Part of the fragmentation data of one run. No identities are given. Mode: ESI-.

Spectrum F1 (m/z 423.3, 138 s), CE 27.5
| m/z | rel. int. |
|---|---|
| 217.1 | 100 |
| 218.1 | 12 |
| 261.1 | 7 |
| 378.5 | 6 |
| 379.2 | 32 |
| 380.2 | 7 |

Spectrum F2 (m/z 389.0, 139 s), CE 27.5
| m/z | rel. int. |
|---|---|
| 194.0 | 100 |

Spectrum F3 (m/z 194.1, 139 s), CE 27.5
| m/z | rel. int. |
|---|---|
| 122.9 | 100 |
| 124.1 | 4 |
| 135.0 | 19 |
| 194.0 | 81 |

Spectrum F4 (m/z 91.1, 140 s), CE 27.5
| m/z | rel. int. |
|---|---|
| 59.0 | 4 |
| 71.0 | 9 |
| 88.9 | 4 |
| 90.9 | 100 |

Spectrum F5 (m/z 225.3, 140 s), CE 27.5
| m/z | rel. int. |
|---|---|
| 80.9 | 18 |
| 82.9 | 100 |
| 84.0 | 6 |
| 125.0 | 10 |
| 143.0 | 21 |
| 195.9 | 4 |
| 207.0 | 53 |
| 208.2 | 6 |
| 209.0 | 19 |
| 210.0 | 4 |

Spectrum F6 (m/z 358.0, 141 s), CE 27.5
| m/z | rel. int. |
|---|---|
| 121.9 | 100 |
| 340.0 | 3 |

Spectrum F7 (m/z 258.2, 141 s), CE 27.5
| m/z | rel. int. |
|---|---|
| 74.0 | 11 |
| 126.1 | 6 |
| 145.0 | 6 |
| 170.1 | 12 |
| 178.3 | 10 |
| 199.0 | 100 |
| 200.1 | 6 |
| 213.1 | 4 |
| 240.0 | 51 |
| 241.0 | 8 |

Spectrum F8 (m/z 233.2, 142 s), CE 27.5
| m/z | rel. int. |
|---|---|
| 162.0 | 100 |
| 163.1 | 7 |
| 174.0 | 4 |
| 189.1 | 4 |
| 216.0 | 6 |

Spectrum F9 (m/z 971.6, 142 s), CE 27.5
| m/z | rel. int. |
|---|---|
| 485.2 | 18 |
| 502.7 | 19 |
| 665.2 | 28 |
| 749.7 | 28 |
| 750.4 | 26 |
| 809.3 | 33 |
| 827.3 | 34 |
| 861.1 | 96 |
| 890.7 | 57 |
| 892.1 | 23 |
| 914.2 | 23 |
| 939.3 | 27 |
| 953.8 | 100 |
| 954.6 | 50 |

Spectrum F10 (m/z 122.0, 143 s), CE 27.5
| m/z | rel. int. |
|---|---|
| 77.0 | 1 |
| 78.0 | 11 |
| 121.9 | 100 |

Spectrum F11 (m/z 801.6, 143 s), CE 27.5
| m/z | rel. int. |
|---|---|
| 443.3 | 7 |
| 541.2 | 10 |
| 607.5 | 3 |
| 624.4 | 4 |
| 702.2 | 5 |
| 783.6 | 100 |
| 784.5 | 27 |
| 792.4 | 94 |
| 793.1 | 70 |

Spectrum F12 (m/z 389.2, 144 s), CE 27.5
| m/z | rel. int. |
|---|---|
| 215.2 | 3 |
| 233.1 | 29 |
| 245.1 | 6 |
| 248.1 | 4 |
| 263.0 | 27 |
| 265.1 | 11 |
| 277.1 | 19 |
| 289.1 | 12 |
| 307.1 | 100 |
| 308.2 | 22 |
| 309.1 | 100 |
| 310.1 | 19 |
| 344.0 | 3 |
| 374.1 | 4 |

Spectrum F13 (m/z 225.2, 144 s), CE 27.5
| m/z | rel. int. |
|---|---|
| 80.9 | 15 |
| 83.0 | 100 |
| 84.0 | 3 |
| 125.0 | 9 |
| 143.0 | 27 |
| 181.1 | 3 |
| 192.0 | 5 |
| 207.1 | 56 |
| 208.1 | 5 |
| 209.1 | 9 |

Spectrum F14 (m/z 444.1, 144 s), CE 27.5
| m/z | rel. int. |
|---|---|
| 190.1 | 3 |
| 192.0 | 22 |
| 207.0 | 13 |
| 283.1 | 10 |
| 383.1 | 30 |
| 400.2 | 100 |
| 401.3 | 3 |
| 427.0 | 64 |

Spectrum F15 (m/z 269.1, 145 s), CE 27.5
| m/z | rel. int. |
|---|---|
| 113.0 | 4 |
| 130.9 | 41 |
| 150.0 | 4 |
| 181.1 | 4 |
| 194.0 | 11 |
| 207.1 | 8 |
| 225.1 | 35 |
| 251.1 | 100 |
| 255.0 | 8 |

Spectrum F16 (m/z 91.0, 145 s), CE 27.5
| m/z | rel. int. |
|---|---|
| 59.0 | 5 |
| 71.0 | 9 |
| 89.0 | 4 |
| 90.9 | 100 |

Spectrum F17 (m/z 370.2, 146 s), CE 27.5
| m/z | rel. int. |
|---|---|
| 208.1 | 100 |
| 209.0 | 4 |

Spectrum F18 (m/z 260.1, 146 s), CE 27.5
| m/z | rel. int. |
|---|---|
| 131.0 | 100 |

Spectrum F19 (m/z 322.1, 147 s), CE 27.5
| m/z | rel. int. |
|---|---|
| 160.0 | 100 |
| 161.1 | 8 |

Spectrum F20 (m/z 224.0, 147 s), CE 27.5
| m/z | rel. int. |
|---|---|
| 191.9 | 100 |

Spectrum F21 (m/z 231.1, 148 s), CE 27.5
| m/z | rel. int. |
|---|---|
| 74.0 | 78 |
| 155.9 | 100 |
| 157.1 | 5 |
| 187.0 | 6 |
| 188.2 | 11 |

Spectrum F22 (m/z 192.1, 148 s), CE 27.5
| m/z | rel. int. |
|---|---|
| 121.0 | 11 |
| 133.0 | 8 |
| 149.1 | 8 |
| 149.9 | 100 |
| 151.0 | 5 |
| 165.1 | 4 |
| 174.0 | 21 |
| 192.0 | 60 |

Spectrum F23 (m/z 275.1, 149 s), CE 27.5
| m/z | rel. int. |
|---|---|
| 109.0 | 8 |
| 126.9 | 100 |
| 128.1 | 5 |
| 147.0 | 13 |
| 230.2 | 6 |
| 231.0 | 20 |
| 232.1 | 4 |
| 257.0 | 3 |

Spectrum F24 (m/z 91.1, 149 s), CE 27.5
| m/z | rel. int. |
|---|---|
| 59.0 | 5 |
| 70.9 | 8 |
| 88.9 | 5 |
| 91.0 | 100 |

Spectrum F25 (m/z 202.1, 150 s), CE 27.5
| m/z | rel. int. |
|---|---|
| 113.8 | 7 |
| 130.0 | 23 |
| 140.1 | 6 |
| 158.0 | 100 |
| 159.0 | 5 |
| 184.1 | 3 |

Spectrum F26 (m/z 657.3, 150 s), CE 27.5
| m/z | rel. int. |
|---|---|
| 546.5 | 100 |
| 547.4 | 14 |

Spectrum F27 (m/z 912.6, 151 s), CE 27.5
| m/z | rel. int. |
|---|---|
| 792.7 | 19 |
| 801.7 | 100 |
| 802.5 | 17 |

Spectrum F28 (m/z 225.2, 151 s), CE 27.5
| m/z | rel. int. |
|---|---|
| 81.0 | 14 |
| 83.0 | 100 |
| 84.1 | 4 |
| 125.1 | 10 |
| 143.1 | 20 |
| 192.1 | 20 |
| 194.1 | 4 |
| 206.2 | 5 |
| 207.1 | 51 |
| 208.1 | 4 |
| 209.1 | 9 |

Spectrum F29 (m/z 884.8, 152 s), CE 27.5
| m/z | rel. int. |
|---|---|
| 755.7 | 11 |
| 764.6 | 47 |
| 765.4 | 6 |
| 773.4 | 100 |
| 774.1 | 84 |
| 775.1 | 3 |
| 833.9 | 6 |
| 839.0 | 3 |
| 862.0 | 4 |
| 865.7 | 8 |
| 866.6 | 15 |

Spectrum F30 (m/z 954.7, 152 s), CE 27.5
| m/z | rel. int. |
|---|---|
| 718.3 | 4 |
| 840.6 | 5 |
| 879.2 | 3 |
| 887.7 | 4 |
| 896.8 | 11 |
| 897.5 | 4 |
| 927.7 | 5 |
| 936.6 | 100 |
| 937.7 | 28 |
| 945.2 | 7 |

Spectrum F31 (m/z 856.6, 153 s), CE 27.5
| m/z | rel. int. |
|---|---|
| 709.8 | 13 |
| 723.9 | 20 |
| 724.7 | 20 |
| 731.2 | 15 |
| 731.9 | 9 |
| 746.0 | 74 |
| 812.6 | 15 |
| 819.7 | 12 |
| 825.2 | 11 |
| 834.6 | 100 |
| 835.6 | 16 |
| 837.4 | 8 |
| 838.3 | 9 |
| 841.5 | 27 |

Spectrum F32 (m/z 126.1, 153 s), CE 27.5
| m/z | rel. int. |
|---|---|
| 125.0 | 15 |
| 126.0 | 100 |

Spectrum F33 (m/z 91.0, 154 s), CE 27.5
| m/z | rel. int. |
|---|---|
| 59.0 | 7 |
| 71.0 | 6 |
| 89.0 | 4 |
| 91.0 | 100 |

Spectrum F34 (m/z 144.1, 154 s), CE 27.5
| m/z | rel. int. |
|---|---|
| 99.0 | 1 |
| 143.9 | 100 |

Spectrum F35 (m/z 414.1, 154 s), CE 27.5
| m/z | rel. int. |
|---|---|
| 190.0 | 15 |
| 251.0 | 9 |
| 294.1 | 4 |
| 341.1 | 50 |
| 342.2 | 7 |
| 352.1 | 4 |
| 353.2 | 29 |
| 354.1 | 4 |
| 355.1 | 5 |
| 370.3 | 8 |
| 379.1 | 5 |
| 396.1 | 31 |
| 397.1 | 100 |
| 398.1 | 11 |

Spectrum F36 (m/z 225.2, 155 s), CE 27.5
| m/z | rel. int. |
|---|---|
| 81.0 | 19 |
| 83.0 | 100 |
| 125.0 | 10 |
| 143.1 | 27 |
| 192.0 | 12 |
| 207.1 | 65 |
| 208.2 | 7 |
| 209.0 | 18 |

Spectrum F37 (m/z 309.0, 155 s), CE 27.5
| m/z | rel. int. |
|---|---|
| 265.0 | 100 |

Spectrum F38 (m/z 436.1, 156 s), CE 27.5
| m/z | rel. int. |
|---|---|
| 341.1 | 6 |
| 360.2 | 6 |
| 377.0 | 8 |
| 419.1 | 100 |
| 420.2 | 25 |

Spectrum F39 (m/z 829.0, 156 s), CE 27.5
| m/z | rel. int. |
|---|---|
| 353.1 | 6 |
| 397.2 | 5 |
| 414.1 | 100 |

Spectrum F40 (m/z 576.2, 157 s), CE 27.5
| m/z | rel. int. |
|---|---|
| 338.1 | 3 |
| 355.3 | 7 |
| 397.3 | 4 |
| 414.2 | 16 |
| 500.0 | 8 |
| 517.2 | 23 |
| 559.1 | 100 |
| 560.2 | 12 |

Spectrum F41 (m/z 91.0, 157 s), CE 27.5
| m/z | rel. int. |
|---|---|
| 59.0 | 7 |
| 71.0 | 8 |
| 88.9 | 5 |
| 90.9 | 100 |

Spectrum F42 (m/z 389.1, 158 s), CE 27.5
| m/z | rel. int. |
|---|---|
| 195.1 | 4 |
| 230.1 | 3 |
| 233.1 | 4 |
| 245.2 | 8 |
| 248.1 | 6 |
| 263.1 | 34 |
| 264.1 | 5 |
| 289.1 | 13 |
| 307.1 | 100 |
| 308.1 | 16 |
| 309.1 | 5 |

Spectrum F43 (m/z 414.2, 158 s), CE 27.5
| m/z | rel. int. |
|---|---|
| 190.0 | 15 |
| 293.1 | 4 |
| 294.1 | 5 |
| 334.1 | 4 |
| 341.1 | 51 |
| 342.2 | 4 |
| 353.0 | 30 |
| 370.2 | 3 |
| 396.3 | 22 |
| 397.1 | 100 |
| 398.1 | 5 |

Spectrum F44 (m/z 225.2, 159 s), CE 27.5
| m/z | rel. int. |
|---|---|
| 80.9 | 16 |
| 82.9 | 100 |
| 125.0 | 9 |
| 143.1 | 23 |
| 192.1 | 7 |
| 207.1 | 66 |
| 208.0 | 6 |
| 209.0 | 20 |

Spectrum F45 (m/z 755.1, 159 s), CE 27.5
| m/z | rel. int. |
|---|---|
| 696.2 | 3 |
| 711.1 | 33 |
| 711.9 | 5 |
| 718.0 | 16 |
| 719.0 | 3 |
| 723.8 | 8 |
| 724.6 | 3 |
| 732.9 | 100 |
| 733.6 | 96 |
| 739.9 | 33 |
| 740.7 | 21 |

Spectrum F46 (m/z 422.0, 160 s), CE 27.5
| m/z | rel. int. |
|---|---|
| 334.2 | 5 |
| 378.0 | 34 |
| 405.0 | 100 |

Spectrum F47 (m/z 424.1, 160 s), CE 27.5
| m/z | rel. int. |
|---|---|
| 379.0 | 11 |
| 406.0 | 24 |
| 407.1 | 100 |
| 408.1 | 4 |

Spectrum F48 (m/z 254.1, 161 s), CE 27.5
| m/z | rel. int. |
|---|---|
| 173.9 | 100 |
| 175.0 | 13 |
| 237.1 | 4 |

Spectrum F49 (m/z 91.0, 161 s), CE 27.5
| m/z | rel. int. |
|---|---|
| 59.0 | 7 |
| 71.0 | 9 |
| 89.0 | 5 |
| 91.0 | 100 |

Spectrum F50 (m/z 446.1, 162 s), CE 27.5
| m/z | rel. int. |
|---|---|
| 364.0 | 4 |
| 366.1 | 22 |
| 367.2 | 5 |
| 401.1 | 20 |
| 402.0 | 26 |
| 403.1 | 9 |
| 427.1 | 5 |
| 428.0 | 19 |
| 429.1 | 100 |
| 430.0 | 22 |

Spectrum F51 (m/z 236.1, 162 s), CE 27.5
| m/z | rel. int. |
|---|---|
| 88.0 | 100 |
| 89.0 | 4 |
| 147.0 | 80 |
| 148.0 | 7 |
| 164.0 | 35 |
| 192.0 | 37 |
| 193.0 | 4 |
| 218.1 | 5 |
| 220.1 | 4 |

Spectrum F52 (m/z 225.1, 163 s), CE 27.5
| m/z | rel. int. |
|---|---|
| 81.0 | 15 |
| 82.9 | 100 |
| 125.0 | 8 |
| 143.0 | 23 |
| 181.1 | 6 |
| 191.9 | 7 |
| 206.5 | 4 |
| 207.2 | 65 |
| 208.4 | 5 |
| 209.2 | 4 |

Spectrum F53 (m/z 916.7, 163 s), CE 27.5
| m/z | rel. int. |
|---|---|
| 777.6 | 3 |
| 850.2 | 18 |
| 851.2 | 4 |
| 859.1 | 7 |
| 862.9 | 5 |
| 863.7 | 8 |
| 889.7 | 9 |
| 890.6 | 11 |
| 898.3 | 29 |
| 899.2 | 100 |
| 900.0 | 16 |

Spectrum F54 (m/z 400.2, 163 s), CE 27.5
| m/z | rel. int. |
|---|---|
| 190.0 | 9 |
| 192.1 | 39 |
| 207.1 | 17 |
| 382.1 | 4 |
| 383.1 | 100 |

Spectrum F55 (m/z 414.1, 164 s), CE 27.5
| m/z | rel. int. |
|---|---|
| 282.2 | 3 |
| 338.1 | 36 |
| 355.1 | 100 |
| 396.2 | 6 |
| 397.1 | 4 |

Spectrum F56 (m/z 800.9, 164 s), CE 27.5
| m/z | rel. int. |
|---|---|
| 383.1 | 12 |
| 400.2 | 100 |

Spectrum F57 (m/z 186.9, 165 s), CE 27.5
| m/z | rel. int. |
|---|---|
| 79.9 | 29 |
| 80.9 | 26 |
| 106.9 | 46 |
| 108.1 | 2 |
| 125.0 | 2 |
| 143.0 | 2 |
| 186.9 | 100 |

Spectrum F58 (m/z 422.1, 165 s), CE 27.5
| m/z | rel. int. |
|---|---|
| 287.1 | 5 |
| 378.1 | 8 |
| 405.1 | 100 |
| 406.0 | 9 |

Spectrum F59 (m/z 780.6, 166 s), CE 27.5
| m/z | rel. int. |
|---|---|
| 400.3 | 8 |
| 482.3 | 100 |
| 483.4 | 19 |
| 665.4 | 8 |
| 674.4 | 25 |
| 675.1 | 21 |
| 722.0 | 12 |
| 756.5 | 32 |
| 757.5 | 13 |
| 762.7 | 60 |
| 765.6 | 99 |
| 766.4 | 29 |
| 771.3 | 45 |
| 772.0 | 24 |

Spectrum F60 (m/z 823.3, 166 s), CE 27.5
| m/z | rel. int. |
|---|---|
| 383.2 | 5 |
| 400.2 | 39 |
| 405.2 | 14 |
| 422.1 | 53 |
| 789.2 | 30 |
| 806.2 | 100 |
| 807.2 | 6 |

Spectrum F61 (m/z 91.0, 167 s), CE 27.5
| m/z | rel. int. |
|---|---|
| 59.0 | 5 |
| 70.9 | 7 |
| 89.0 | 4 |
| 91.0 | 100 |

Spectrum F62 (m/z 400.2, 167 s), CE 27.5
| m/z | rel. int. |
|---|---|
| 190.0 | 23 |
| 192.0 | 100 |
| 207.0 | 45 |
| 383.1 | 84 |

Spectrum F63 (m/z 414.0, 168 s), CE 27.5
| m/z | rel. int. |
|---|---|
| 189.9 | 4 |
| 336.9 | 3 |
| 338.1 | 40 |
| 341.0 | 10 |
| 353.1 | 6 |
| 355.1 | 100 |
| 396.2 | 11 |
| 397.1 | 24 |

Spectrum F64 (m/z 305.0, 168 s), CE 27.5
| m/z | rel. int. |
|---|---|
| 165.0 | 6 |
| 180.0 | 11 |
| 218.0 | 9 |
| 261.0 | 100 |
| 262.0 | 15 |

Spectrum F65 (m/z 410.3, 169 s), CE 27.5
| m/z | rel. int. |
|---|---|
| 128.0 | 23 |
| 187.1 | 4 |
| 219.1 | 11 |
| 260.1 | 5 |
| 263.1 | 39 |
| 264.3 | 6 |
| 281.1 | 99 |
| 282.2 | 15 |
| 348.2 | 3 |
| 366.1 | 11 |
| 367.4 | 5 |
| 391.0 | 4 |
| 392.3 | 100 |
| 393.3 | 23 |

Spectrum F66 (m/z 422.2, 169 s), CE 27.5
| m/z | rel. int. |
|---|---|
| 287.1 | 4 |
| 378.1 | 12 |
| 405.1 | 100 |
| 406.1 | 19 |

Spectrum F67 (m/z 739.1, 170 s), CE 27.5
| m/z | rel. int. |
|---|---|
| 515.3 | 4 |
| 637.1 | 4 |
| 646.0 | 9 |
| 666.4 | 7 |
| 699.2 | 26 |
| 700.0 | 4 |
| 708.2 | 100 |
| 709.0 | 17 |
| 710.2 | 9 |
| 711.3 | 5 |
| 717.1 | 11 |
| 720.8 | 56 |
| 721.5 | 55 |
| 729.9 | 57 |

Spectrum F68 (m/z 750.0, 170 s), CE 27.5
| m/z | rel. int. |
|---|---|
| 563.3 | 8 |
| 635.1 | 25 |
| 657.1 | 13 |
| 666.3 | 15 |
| 688.3 | 8 |
| 710.2 | 20 |
| 711.1 | 7 |
| 718.9 | 80 |
| 719.6 | 67 |
| 727.9 | 84 |
| 728.6 | 100 |
| 731.4 | 19 |
| 732.2 | 24 |
| 741.0 | 43 |

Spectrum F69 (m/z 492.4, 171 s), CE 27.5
| m/z | rel. int. |
|---|---|
| 167.1 | 15 |
| 354.6 | 18 |
| 355.9 | 13 |
| 365.1 | 26 |
| 365.8 | 14 |
| 374.1 | 66 |
| 375.0 | 11 |
| 430.3 | 41 |
| 471.8 | 100 |
| 474.1 | 22 |
| 475.3 | 12 |
| 476.1 | 11 |
| 477.9 | 50 |
| 480.5 | 18 |

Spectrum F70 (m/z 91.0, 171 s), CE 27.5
| m/z | rel. int. |
|---|---|
| 58.9 | 9 |
| 70.9 | 7 |
| 89.0 | 4 |
| 90.9 | 100 |

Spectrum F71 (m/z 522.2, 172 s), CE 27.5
| m/z | rel. int. |
|---|---|
| 220.1 | 10 |
| 324.1 | 4 |
| 342.0 | 100 |
| 503.0 | 4 |
| 504.1 | 5 |

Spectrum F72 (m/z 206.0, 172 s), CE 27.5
| m/z | rel. int. |
|---|---|
| 160.9 | 9 |
| 162.1 | 100 |

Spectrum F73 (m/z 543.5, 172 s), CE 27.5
| m/z | rel. int. |
|---|---|
| 453.6 | 4 |
| 484.0 | 4 |
| 498.2 | 6 |
| 499.2 | 4 |
| 502.6 | 6 |
| 507.2 | 5 |
| 524.2 | 3 |
| 525.2 | 4 |
| 526.9 | 5 |
| 527.7 | 5 |
| 531.4 | 100 |
| 532.5 | 4 |
| 534.2 | 3 |
| 535.7 | 43 |

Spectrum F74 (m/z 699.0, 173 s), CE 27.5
| m/z | rel. int. |
|---|---|
| 255.2 | 9 |
| 263.2 | 7 |
| 280.8 | 6 |
| 340.8 | 98 |
| 383.2 | 100 |
| 442.5 | 18 |
| 443.1 | 9 |
| 506.2 | 5 |
| 610.6 | 5 |
| 643.1 | 5 |
| 655.5 | 8 |
| 657.1 | 5 |
| 668.3 | 6 |
| 681.2 | 7 |

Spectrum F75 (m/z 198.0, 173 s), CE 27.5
| m/z | rel. int. |
|---|---|
| 181.1 | 100 |

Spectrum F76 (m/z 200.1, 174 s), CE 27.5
| m/z | rel. int. |
|---|---|
| 182.0 | 35 |
| 183.0 | 100 |

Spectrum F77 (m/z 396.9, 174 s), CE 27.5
| m/z | rel. int. |
|---|---|
| 198.1 | 100 |

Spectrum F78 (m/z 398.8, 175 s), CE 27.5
| m/z | rel. int. |
|---|---|
| 198.0 | 100 |
| 199.0 | 82 |
| 200.0 | 11 |

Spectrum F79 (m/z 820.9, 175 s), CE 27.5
| m/z | rel. int. |
|---|---|
| 421.1 | 18 |
| 423.1 | 9 |
| 620.0 | 100 |
| 621.2 | 26 |
| 622.0 | 54 |

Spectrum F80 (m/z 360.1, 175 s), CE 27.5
| m/z | rel. int. |
|---|---|
| 198.1 | 22 |
| 270.0 | 100 |
| 300.0 | 5 |
| 312.0 | 49 |
| 342.0 | 4 |

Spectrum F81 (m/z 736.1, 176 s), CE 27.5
| m/z | rel. int. |
|---|---|
| 221.1 | 7 |
| 241.1 | 4 |
| 255.0 | 100 |
| 280.2 | 5 |
| 281.0 | 19 |
| 371.0 | 3 |
| 372.1 | 4 |
| 535.1 | 4 |
| 536.6 | 22 |
| 537.2 | 77 |

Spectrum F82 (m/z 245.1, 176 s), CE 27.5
| m/z | rel. int. |
|---|---|
| 201.1 | 100 |

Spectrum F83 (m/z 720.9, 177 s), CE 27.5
| m/z | rel. int. |
|---|---|
| 270.0 | 24 |
| 312.0 | 12 |
| 360.0 | 100 |

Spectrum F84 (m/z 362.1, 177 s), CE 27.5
| m/z | rel. int. |
|---|---|
| 198.0 | 7 |
| 199.1 | 7 |
| 200.1 | 23 |
| 270.0 | 14 |
| 271.0 | 46 |
| 272.0 | 100 |
| 302.0 | 5 |
| 313.0 | 33 |
| 314.0 | 53 |
| 343.0 | 4 |
| 344.0 | 5 |

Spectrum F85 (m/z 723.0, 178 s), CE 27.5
| m/z | rel. int. |
|---|---|
| 270.0 | 24 |
| 271.1 | 7 |
| 312.0 | 11 |
| 313.1 | 4 |
| 360.0 | 100 |
| 361.1 | 36 |

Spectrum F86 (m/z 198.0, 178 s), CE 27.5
| m/z | rel. int. |
|---|---|
| 164.8 | 4 |
| 180.9 | 100 |

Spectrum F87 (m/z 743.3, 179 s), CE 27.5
| m/z | rel. int. |
|---|---|
| 270.0 | 7 |
| 292.1 | 5 |
| 360.0 | 7 |
| 491.1 | 6 |
| 563.1 | 19 |
| 581.1 | 49 |
| 582.1 | 8 |
| 653.0 | 100 |
| 654.1 | 19 |

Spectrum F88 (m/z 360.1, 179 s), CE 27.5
| m/z | rel. int. |
|---|---|
| 198.1 | 23 |
| 270.0 | 100 |
| 300.1 | 5 |
| 312.1 | 35 |
| 324.1 | 7 |
| 342.0 | 6 |

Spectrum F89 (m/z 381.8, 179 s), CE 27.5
| m/z | rel. int. |
|---|---|
| 279.1 | 4 |
| 292.2 | 18 |
| 321.8 | 14 |
| 346.0 | 4 |
| 351.3 | 18 |
| 352.1 | 100 |
| 363.1 | 5 |
| 364.1 | 15 |

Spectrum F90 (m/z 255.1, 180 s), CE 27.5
| m/z | rel. int. |
|---|---|
| 211.1 | 4 |
| 212.0 | 26 |
| 213.2 | 5 |
| 240.0 | 100 |
| 241.1 | 14 |
| 255.1 | 12 |

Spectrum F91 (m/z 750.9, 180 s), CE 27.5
| m/z | rel. int. |
|---|---|
| 255.2 | 36 |
| 375.2 | 100 |

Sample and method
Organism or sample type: Rattus norvegicus
MS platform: Thermo Q Exactive Orbitrap
Method: negative mode, reversed phase C18-PFP
Material: brain tissue
Run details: chromatography: Reversed phase; ACE Excel 2 C18-PFP (100 x 2.1mm, 2um)
Data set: Cocaine administration and withdrawal
Accession: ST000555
